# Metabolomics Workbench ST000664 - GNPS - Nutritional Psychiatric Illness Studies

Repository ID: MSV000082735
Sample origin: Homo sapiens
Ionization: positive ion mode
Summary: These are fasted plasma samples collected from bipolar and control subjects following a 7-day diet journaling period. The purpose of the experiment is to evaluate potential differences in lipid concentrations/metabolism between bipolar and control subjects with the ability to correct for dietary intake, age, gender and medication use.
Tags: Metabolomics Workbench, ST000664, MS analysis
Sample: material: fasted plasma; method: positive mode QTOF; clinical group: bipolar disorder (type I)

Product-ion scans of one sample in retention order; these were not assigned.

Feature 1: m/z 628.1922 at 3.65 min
- 5–20 %: 266.9973 281.0518 341.0170 429.0875 435.3815
- 20–50 %: 223.0633 445.1205
- > 50 %: 355.0690 371.1001 628.1932

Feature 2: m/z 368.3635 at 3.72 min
- ≤ 5 %: 149.0368 195.0379 307.9770 351.2970 351.3355
- 5–20 %: 149.0209 333.2065 351.2090
- 20–50 %: 368.3613
- > 50 %: 59.0635

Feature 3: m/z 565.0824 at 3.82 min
- ≤ 5 %: 116.9699 268.9478 565.0783
- 5–20 %: 310.9946 329.0086 353.0364
- 20–50 %: 195.0363
- > 50 %: 371.0528

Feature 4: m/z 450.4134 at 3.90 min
- 5–20 %: 89.0610 341.0532 387.3660 432.3814 433.2043
- 20–50 %: 59.0632 151.0955 415.3579
- > 50 %: 347.3157 433.3844

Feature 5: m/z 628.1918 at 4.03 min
- 5–20 %: 266.9996 281.0509 297.0825 341.0185 429.0880
- 20–50 %: 223.0637 445.1188
- > 50 %: 355.0697 371.1013 628.1927

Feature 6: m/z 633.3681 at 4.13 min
- ≤ 5 %: 134.9772 299.1379 309.1450 317.1814 358.0719 597.4017
- 5–20 %: 116.9683 597.4255 633.3608
- > 50 %: 195.0351

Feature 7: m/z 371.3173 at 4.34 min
- 5–20 %: 111.0443 147.0650 232.9810 241.1783 268.2616
- 20–50 %: 129.0549 329.0061
- > 50 %: 59.0630 116.9679 195.0365

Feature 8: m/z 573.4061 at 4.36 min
- ≤ 5 %: 69.0748 237.0820 301.2159 449.2520 511.1954 555.3794 556.4459
- 5–20 %: 195.0376
- 20–50 %: 59.0640
- > 50 %: 573.4127

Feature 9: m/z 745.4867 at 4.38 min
- ≤ 5 %: 163.1128 203.1456 713.4797 728.4423
- 5–20 %: 728.4711
- > 50 %: 219.1744 745.4846

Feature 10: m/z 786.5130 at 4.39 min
- ≤ 5 %: 524.3638 707.4664 741.4207 768.5264 769.5538
- 5–20 %: 59.0636 184.0745
- > 50 %: 786.5139

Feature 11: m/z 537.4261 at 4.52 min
- ≤ 5 %: 239.0010 281.0504 282.0496 400.0405 416.0365 417.1573 479.3760
- 5–20 %: 195.0384
- 20–50 %: 59.0632
- > 50 %: 537.4229

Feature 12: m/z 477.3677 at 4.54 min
- 5–20 %: 195.0370 370.1202 376.2838 404.2065 417.1547 435.1715 436.3134 460.2802
- > 50 %: 59.0638 477.3690

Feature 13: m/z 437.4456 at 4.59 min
- ≤ 5 %: 55.0581 279.1869 376.3050 420.3152
- 5–20 %: 83.0878 375.2716 395.3000
- 20–50 %: 377.2894 437.4449
- > 50 %: 100.1124

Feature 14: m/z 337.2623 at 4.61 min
- ≤ 5 %: 174.9235 195.0367 201.0386
- 5–20 %: 59.0627 59.0716 126.0917 277.0370 295.0481
- > 50 %: 279.0978

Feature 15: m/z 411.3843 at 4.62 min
- ≤ 5 %: 67.0552 127.1108 149.0257 232.9795 393.3712
- 5–20 %: 74.0627 109.1019
- 20–50 %: 338.3394 411.3785
- > 50 %: 217.0171

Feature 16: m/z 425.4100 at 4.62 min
- ≤ 5 %: 59.0637 70.0650
- 5–20 %: 408.3793
- 20–50 %: 425.4046
- > 50 %: 88.0774

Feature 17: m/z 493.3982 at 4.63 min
- ≤ 5 %: 307.1109 364.1658 476.3230
- 5–20 %: 251.0474 433.0225 440.2928 476.2813
- 20–50 %: 476.2980
- > 50 %: 59.0631 493.3918

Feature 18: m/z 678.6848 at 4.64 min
- ≤ 5 %: 303.2996 304.3047
- 5–20 %: 322.3223 323.3177
- 20–50 %: 338.3375 341.0970 341.3524
- > 50 %: 339.3447 340.3495 678.6799

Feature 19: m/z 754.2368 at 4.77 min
- ≤ 5 %: 59.0635 622.3083 671.1708 694.3303 727.2094
- 5–20 %: 621.3057 694.3616 698.1716 698.2017
- > 50 %: 754.2386

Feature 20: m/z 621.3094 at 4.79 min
- 5–20 %: 223.0517 271.2054 279.1146 335.1764 397.0586 433.1521
- 20–50 %: 453.1207 565.2445
- > 50 %: 509.1820 621.3047

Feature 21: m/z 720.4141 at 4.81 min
- ≤ 5 %: 83.0869 184.0740 509.1832 565.2444
- 5–20 %: 100.1130 621.3061
- > 50 %: 720.4103

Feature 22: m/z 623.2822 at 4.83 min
- 5–20 %: 223.0518 224.0546 280.1183 336.1814
- 20–50 %: 454.1255 455.1290 510.1856 566.2483
- > 50 %: 511.1902 567.2521

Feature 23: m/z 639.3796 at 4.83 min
- 5–20 %: 279.1150 335.1776 336.1816 453.1227 454.1263 509.1841 565.2468
- 20–50 %: 510.1871 566.2490
- > 50 %: 622.3102

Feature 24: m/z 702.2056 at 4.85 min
- 20–50 %: 223.0639 281.0502 341.0194 644.2920
- > 50 %: 355.0699 371.1013 429.0894 445.1181 643.2901 702.2096

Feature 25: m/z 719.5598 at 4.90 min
- ≤ 5 %: 463.3259 465.3436 659.2572 701.5563
- 20–50 %: 184.0732
- > 50 %: 719.5649

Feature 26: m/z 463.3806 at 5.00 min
- 5–20 %: 125.0596 403.3528 417.3813 445.3769
- 20–50 %: 165.0902 167.0730 445.3534 446.1160
- > 50 %: 428.3591 463.3774

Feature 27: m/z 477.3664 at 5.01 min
- ≤ 5 %: 404.2146 417.1494
- 5–20 %: 279.1165 335.1718 361.1015 416.9575 417.1754 445.3671
- > 50 %: 59.0629 477.3661

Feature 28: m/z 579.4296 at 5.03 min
- 5–20 %: 203.1062 503.3646 544.4835 562.4876
- 20–50 %: 427.3520 428.3602 445.3643 546.4390
- > 50 %: 487.3764 579.4309

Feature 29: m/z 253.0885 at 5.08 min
- ≤ 5 %: 88.9378 114.9528 152.9882
- 5–20 %: 134.9794 253.0895
- 20–50 %: 59.0633
- > 50 %: 116.9684 195.0365

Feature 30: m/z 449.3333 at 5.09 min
- ≤ 5 %: 116.9643 238.9527 351.1799 414.3380 431.4293
- 5–20 %: 195.0347 416.3529 429.3828
- 20–50 %: 431.4011
- > 50 %: 59.0637

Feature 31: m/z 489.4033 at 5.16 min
- ≤ 5 %: 253.0872 328.2568 431.1060
- 5–20 %: 195.0355 295.1359 429.3690 431.3459
- 20–50 %: 59.0631 237.0843
- > 50 %: 489.3991

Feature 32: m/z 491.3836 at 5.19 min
- 5–20 %: 195.0335
- > 50 %: 59.0626 491.3882

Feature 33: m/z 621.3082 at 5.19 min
- ≤ 5 %: 335.1695 433.1533 526.2082 561.3406
- 5–20 %: 223.0521 279.1161 453.1163 565.2399
- 20–50 %: 509.1794
- > 50 %: 621.3013

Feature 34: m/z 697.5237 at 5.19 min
- ≤ 5 %: 146.9811
- 20–50 %: 514.4577 638.4493
- > 50 %: 697.5214

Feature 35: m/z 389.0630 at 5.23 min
- ≤ 5 %: 134.9784
- 5–20 %: 389.0652
- 20–50 %: 116.9683 371.0522
- > 50 %: 195.0360

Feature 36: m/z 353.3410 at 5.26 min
- ≤ 5 %: 116.9703 335.2972
- 5–20 %: 69.0715 146.8752 148.8892 250.9937 285.2801 311.0161
- > 50 %: 232.9829 293.0074

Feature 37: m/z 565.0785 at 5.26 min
- ≤ 5 %: 116.9678 268.9477 353.0424
- 5–20 %: 310.9984 329.0091 565.0787
- 20–50 %: 195.0353
- > 50 %: 371.0529

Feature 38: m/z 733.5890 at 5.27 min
- ≤ 5 %: 125.0003 465.3620 675.4948 715.5609
- > 50 %: 184.0729 675.5391 733.5818

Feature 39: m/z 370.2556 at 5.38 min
- ≤ 5 %: 118.9224 136.9319 180.9593 184.0743 222.0209 353.3434
- 5–20 %: 262.2534
- 20–50 %: 162.9460 361.2516
- > 50 %: 370.2563

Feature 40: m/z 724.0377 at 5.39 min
- ≤ 5 %: 146.9854 722.2275 724.0440
- 5–20 %: 500.4816 721.2269
- 20–50 %: 541.4768
- > 50 %: 540.4737 664.4644 665.4698

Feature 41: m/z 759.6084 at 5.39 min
- 20–50 %: 184.0738
- > 50 %: 701.5587

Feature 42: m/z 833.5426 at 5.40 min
- 5–20 %: 179.1060 217.1583 235.1712 346.1756 362.1721 564.3453 648.3206 799.5113
- 20–50 %: 219.1746
- > 50 %: 833.5400

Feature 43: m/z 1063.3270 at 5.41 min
- ≤ 5 %: 702.5372
- 5–20 %: 184.0744 664.4741 665.4858 1001.3989
- 20–50 %: 702.5596 724.5386
- > 50 %: 701.5618 723.5338 1063.3135

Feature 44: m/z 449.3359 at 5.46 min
- ≤ 5 %: 197.0397 253.0860 255.0018 271.1242
- 5–20 %: 195.0356 416.3616 432.3486
- 20–50 %: 419.2420
- > 50 %: 59.0632 449.3369

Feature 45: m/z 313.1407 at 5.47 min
- ≤ 5 %: 57.0751 121.0277
- 5–20 %: 59.0639 239.0678 239.0803 296.1730 296.1931
- 20–50 %: 205.0869
- > 50 %: 91.0557 149.0242

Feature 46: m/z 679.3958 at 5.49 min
- 5–20 %: 340.3581 621.3217
- 20–50 %: 185.0758 621.3474
- > 50 %: 59.0635 184.0726

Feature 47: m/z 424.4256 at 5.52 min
- ≤ 5 %: 149.0226 355.2457 364.1993 364.7562 407.2968
- 5–20 %: 239.1489 364.2578 407.3375
- 20–50 %: 424.4244
- > 50 %: 59.0629

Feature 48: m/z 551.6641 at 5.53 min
- ≤ 5 %: 104.9937 195.0345 431.2893 469.2950 491.2663 516.4534 518.4535
- 5–20 %: 533.3087
- 20–50 %: 59.0629
- > 50 %: 469.3641

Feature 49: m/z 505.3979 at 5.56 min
- ≤ 5 %: 389.0576 417.3779
- 5–20 %: 445.3562 470.3666
- > 50 %: 59.0632 505.4011

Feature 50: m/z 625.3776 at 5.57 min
- ≤ 5 %: 134.9789 431.1184 431.3468
- 5–20 %: 116.9684 237.0830
- > 50 %: 195.0363 625.3763

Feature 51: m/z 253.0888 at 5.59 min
- ≤ 5 %: 88.9389 114.9540 152.9910
- 5–20 %: 134.9803 253.0907
- 20–50 %: 59.0639
- > 50 %: 116.9689 195.0372

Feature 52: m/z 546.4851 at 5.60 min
- ≤ 5 %: 55.0578 83.0877 177.1134 427.0100 528.3362 528.4741
- > 50 %: 100.1122 546.4860

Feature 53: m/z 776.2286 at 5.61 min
- 5–20 %: 184.0742 281.0499 341.0159 429.0865 593.4478 741.1949
- 20–50 %: 355.0699 371.1005 445.1206
- > 50 %: 776.2270

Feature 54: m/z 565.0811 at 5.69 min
- ≤ 5 %: 116.9693 268.9498 310.9946 353.0405
- 5–20 %: 329.0071 565.0789
- 20–50 %: 195.0357
- > 50 %: 371.0527

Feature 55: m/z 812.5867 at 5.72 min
- ≤ 5 %: 752.5163
- 5–20 %: 184.0730 627.5271
- 20–50 %: 812.5928
- > 50 %: 754.5342

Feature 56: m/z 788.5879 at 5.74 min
- 5–20 %: 184.0732
- 20–50 %: 788.5884
- > 50 %: 730.5341

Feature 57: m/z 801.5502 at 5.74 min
- 5–20 %: 203.1434 728.4598
- 20–50 %: 784.5221
- > 50 %: 219.1742 801.5461

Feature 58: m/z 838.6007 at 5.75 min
- ≤ 5 %: 578.5180 753.5230
- 5–20 %: 184.0727
- 20–50 %: 838.6027
- > 50 %: 780.5487

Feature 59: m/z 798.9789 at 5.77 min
- ≤ 5 %: 613.5173
- 5–20 %: 780.5586 781.0870
- 20–50 %: 217.0179 587.0620 780.5829
- > 50 %: 184.0741 411.0461 605.0703

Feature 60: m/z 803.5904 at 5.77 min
- ≤ 5 %: 203.1444 620.4716 730.4686 744.4606
- 5–20 %: 221.1814
- 20–50 %: 786.5288
- > 50 %: 219.1752 220.1785

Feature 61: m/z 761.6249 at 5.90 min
- 5–20 %: 761.6238
- 20–50 %: 184.0741
- > 50 %: 703.5720

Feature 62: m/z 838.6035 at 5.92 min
- 5–20 %: 184.0737 838.6033
- > 50 %: 780.5490

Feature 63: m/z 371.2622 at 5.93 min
- ≤ 5 %: 236.2426
- 5–20 %: 116.9714 118.9217 184.0721 195.0403 222.0214 264.2686
- 20–50 %: 162.9465 362.2587
- > 50 %: 371.2651

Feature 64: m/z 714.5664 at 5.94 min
- ≤ 5 %: 502.4994 704.5779
- 20–50 %: 184.0737 542.4908 573.4857 666.4828
- > 50 %: 703.5685

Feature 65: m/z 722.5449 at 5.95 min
- ≤ 5 %: 184.0744 264.2687 462.7944 682.4518 693.5087 703.5850
- 5–20 %: 502.5044 520.5054 693.0073
- > 50 %: 722.5444

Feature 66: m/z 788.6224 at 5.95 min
- ≤ 5 %: 647.4698 728.5677 770.6089 780.5455 786.0343
- 5–20 %: 603.5312 647.4988 730.5307
- 20–50 %: 184.0738
- > 50 %: 788.6207

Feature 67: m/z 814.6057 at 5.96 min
- ≤ 5 %: 629.5344
- 5–20 %: 184.0738 814.6003
- > 50 %: 756.5489

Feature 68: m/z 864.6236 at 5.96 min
- 5–20 %: 184.0734 864.6170
- > 50 %: 806.5633

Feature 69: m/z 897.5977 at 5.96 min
- 5–20 %: 184.0734 897.5934
- > 50 %: 703.5701

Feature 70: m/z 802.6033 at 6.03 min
- ≤ 5 %: 219.1739 780.5476 781.5523
- 5–20 %: 184.0736 619.4676 743.4582
- > 50 %: 744.5507

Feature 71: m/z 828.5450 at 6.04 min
- ≤ 5 %: 146.9813 184.0740 623.4990 628.5397 770.5577
- 5–20 %: 645.4833 769.4725
- > 50 %: 828.5461

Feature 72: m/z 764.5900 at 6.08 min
- 5–20 %: 337.2738
- 20–50 %: 184.0741
- > 50 %: 623.5009 706.5349

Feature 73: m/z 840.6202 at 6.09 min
- 5–20 %: 184.0738
- 20–50 %: 840.6177
- > 50 %: 782.5652

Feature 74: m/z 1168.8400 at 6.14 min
- 5–20 %: 727.5656 745.4823 778.5201 829.5394
- 20–50 %: 725.5602 752.5764 754.5262 828.5432
- > 50 %: 751.5669 804.5449

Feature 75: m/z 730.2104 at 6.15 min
- ≤ 5 %: 125.0013 712.5734
- 5–20 %: 185.0772
- > 50 %: 184.0744

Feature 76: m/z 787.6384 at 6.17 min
- ≤ 5 %: 185.0772 623.4755 646.4851 668.4951 732.5451
- 5–20 %: 727.5637
- 20–50 %: 184.0736
- > 50 %: 729.5862

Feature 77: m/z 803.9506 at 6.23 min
- ≤ 5 %: 621.4646 621.4874 745.4756
- 5–20 %: 185.0756 745.5531
- 20–50 %: 784.5725
- > 50 %: 184.0733 782.5637 783.5708

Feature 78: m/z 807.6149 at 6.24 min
- ≤ 5 %: 86.0985 496.3368 497.3420
- 5–20 %: 125.0011 804.9756
- 20–50 %: 185.0765
- > 50 %: 184.0738

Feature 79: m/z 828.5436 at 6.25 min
- ≤ 5 %: 146.9825 184.0727 623.5038 806.5634 807.5663
- 5–20 %: 645.4820 769.4736 770.5634
- > 50 %: 828.5464

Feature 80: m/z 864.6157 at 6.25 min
- 5–20 %: 184.0735 864.6175
- > 50 %: 806.5644

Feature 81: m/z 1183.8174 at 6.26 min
- 5–20 %: 184.0735 745.4752 780.5471 784.5530
- 20–50 %: 783.5692 805.5539 806.5647
- > 50 %: 782.5665 804.5436 1183.8215

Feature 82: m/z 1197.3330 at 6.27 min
- 5–20 %: 184.0743 807.5685 828.5461 829.5466
- 20–50 %: 783.5729 804.5479 805.5547 1197.3364
- > 50 %: 782.5671 806.5669

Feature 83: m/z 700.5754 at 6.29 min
- ≤ 5 %: 252.2680 282.2785 490.4947 504.5126
- 5–20 %: 502.4960 538.5161
- 20–50 %: 264.2685 520.5072 700.5703
- > 50 %: 682.5574

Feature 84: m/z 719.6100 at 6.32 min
- ≤ 5 %: 125.0000 701.5901
- 5–20 %: 186.0790
- 20–50 %: 185.0770
- > 50 %: 184.0735

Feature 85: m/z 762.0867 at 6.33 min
- ≤ 5 %: 86.0980 125.0007
- 5–20 %: 187.0816 758.5605
- 20–50 %: 185.0767 186.0781
- > 50 %: 184.0736

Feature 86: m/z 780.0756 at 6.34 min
- ≤ 5 %: 575.5031 761.5757
- 5–20 %: 185.0767 597.4835 721.4736
- > 50 %: 184.0739 758.5667 759.5700 760.5721

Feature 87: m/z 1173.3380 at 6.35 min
- 5–20 %: 184.0733 781.5540 783.5733 804.5505 805.5556
- 20–50 %: 780.5452 806.5642 1173.3367
- > 50 %: 758.5654 782.5662

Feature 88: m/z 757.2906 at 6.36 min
- ≤ 5 %: 502.3175 695.4387 754.5253
- 5–20 %: 185.0783 732.5519
- > 50 %: 184.0742

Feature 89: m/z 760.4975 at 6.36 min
- ≤ 5 %: 86.0982 497.3418 498.3444
- 5–20 %: 125.0005 758.1290
- 20–50 %: 186.0783
- > 50 %: 184.0736 185.0764

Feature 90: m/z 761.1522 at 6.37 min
- ≤ 5 %: 124.9995
- 5–20 %: 186.0781
- 20–50 %: 185.0768
- > 50 %: 184.0737

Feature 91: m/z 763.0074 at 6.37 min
- ≤ 5 %: 125.0001 758.5709 760.1307
- 5–20 %: 187.0795
- 20–50 %: 185.0753 186.0765
- > 50 %: 184.0728

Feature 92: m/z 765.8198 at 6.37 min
- ≤ 5 %: 732.5427 756.5499
- 5–20 %: 184.0727 579.5310 623.4978
- 20–50 %: 580.5342
- > 50 %: 624.5042

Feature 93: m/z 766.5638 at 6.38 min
- ≤ 5 %: 581.5413
- 5–20 %: 625.5070
- 20–50 %: 184.0733 766.5670
- > 50 %: 758.5656

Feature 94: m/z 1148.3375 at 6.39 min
- ≤ 5 %: 597.4822 721.4769 782.5674
- 5–20 %: 184.0726 759.5721 781.5573
- 20–50 %: 1148.3308
- > 50 %: 758.5632 780.5455

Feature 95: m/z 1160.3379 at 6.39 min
- ≤ 5 %: 745.4579
- 5–20 %: 184.0730 721.4791 759.5651 781.5525
- 20–50 %: 782.5600 804.5459 1160.3347
- > 50 %: 758.5623 780.5425

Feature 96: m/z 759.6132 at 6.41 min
- ≤ 5 %: 86.0983 184.8504 496.3368 576.5031
- 5–20 %: 125.0006 184.9629 497.3419
- 20–50 %: 185.0757 757.1334
- > 50 %: 184.0733

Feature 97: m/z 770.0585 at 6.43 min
- 5–20 %: 579.5304 597.4829 721.4742 722.4788 770.0554
- 20–50 %: 184.0736 581.5413
- > 50 %: 580.5359 758.5649 759.5683

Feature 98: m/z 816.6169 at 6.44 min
- 5–20 %: 184.0741 816.6175
- > 50 %: 758.5659

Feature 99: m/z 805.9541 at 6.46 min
- 5–20 %: 622.4838 623.4955 747.4868 758.5649 759.5668
- 20–50 %: 747.5651 786.5847
- > 50 %: 184.0731 784.5764 785.5820

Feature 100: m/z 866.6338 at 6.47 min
- 5–20 %: 184.0732 866.6325
- > 50 %: 808.5800

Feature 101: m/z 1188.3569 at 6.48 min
- 5–20 %: 184.0731 759.5630 782.5582 810.5876 834.5890
- 20–50 %: 758.5607 785.5844 809.5833
- > 50 %: 784.5803 808.5758

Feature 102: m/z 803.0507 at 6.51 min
- ≤ 5 %: 526.3293
- 5–20 %: 478.3314 502.3261 504.3450 782.5598 785.5811 786.5866
- 20–50 %: 184.0735 784.5774
- > 50 %: 803.0480

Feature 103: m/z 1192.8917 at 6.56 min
- 5–20 %: 184.0735 758.5672 759.5690 782.5652 783.5703 808.5801 809.5877
- 20–50 %: 785.5841
- > 50 %: 784.5822

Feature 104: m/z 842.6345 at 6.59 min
- 5–20 %: 184.0734 842.6327
- > 50 %: 784.5796

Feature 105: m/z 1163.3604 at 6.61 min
- ≤ 5 %: 731.5986 732.6025 767.5715 808.5754
- 5–20 %: 184.0732 759.5612 785.5870 1163.3496
- 20–50 %: 758.5646
- > 50 %: 784.5810

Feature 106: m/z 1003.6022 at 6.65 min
- 5–20 %: 184.0729 808.5814
- 20–50 %: 1003.6125
- > 50 %: 809.5806

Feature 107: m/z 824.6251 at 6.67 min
- 5–20 %: 184.0737
- > 50 %: 766.5716

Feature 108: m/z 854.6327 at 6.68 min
- 5–20 %: 184.0736
- 20–50 %: 854.6343
- > 50 %: 796.5814

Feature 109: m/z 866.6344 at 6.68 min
- 5–20 %: 184.0737 866.6324
- > 50 %: 808.5812

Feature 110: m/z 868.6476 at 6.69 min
- 5–20 %: 184.0735 868.6473
- > 50 %: 810.5959

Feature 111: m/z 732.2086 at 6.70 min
- ≤ 5 %: 125.0000 714.5970
- 5–20 %: 185.0770
- > 50 %: 184.0742

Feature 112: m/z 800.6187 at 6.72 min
- ≤ 5 %: 768.5834 772.5786 773.5845
- 20–50 %: 184.0734 800.6071
- > 50 %: 742.5707

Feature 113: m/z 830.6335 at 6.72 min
- ≤ 5 %: 647.4951 771.4891
- 5–20 %: 184.0731
- > 50 %: 772.5806

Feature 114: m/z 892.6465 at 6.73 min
- ≤ 5 %: 832.5385
- 5–20 %: 184.0737 892.6420
- > 50 %: 834.5922

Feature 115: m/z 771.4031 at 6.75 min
- ≤ 5 %: 764.5823
- 5–20 %: 185.0754 186.0778 599.4974 723.4868
- 20–50 %: 761.5792 762.5898 763.5887
- > 50 %: 184.0726 760.5780

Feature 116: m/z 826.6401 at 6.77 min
- 5–20 %: 184.0724 826.6350
- > 50 %: 768.5837

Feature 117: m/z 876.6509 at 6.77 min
- ≤ 5 %: 504.3487 577.4944 760.6161
- 5–20 %: 184.0750 760.5815 780.0669 876.6609
- 20–50 %: 761.5851 779.5520
- > 50 %: 818.6019

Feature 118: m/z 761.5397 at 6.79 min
- ≤ 5 %: 86.0983 184.8508 496.3389 497.3415 578.5169
- 5–20 %: 125.0010 184.9636
- 20–50 %: 185.0762 759.1432
- > 50 %: 184.0736
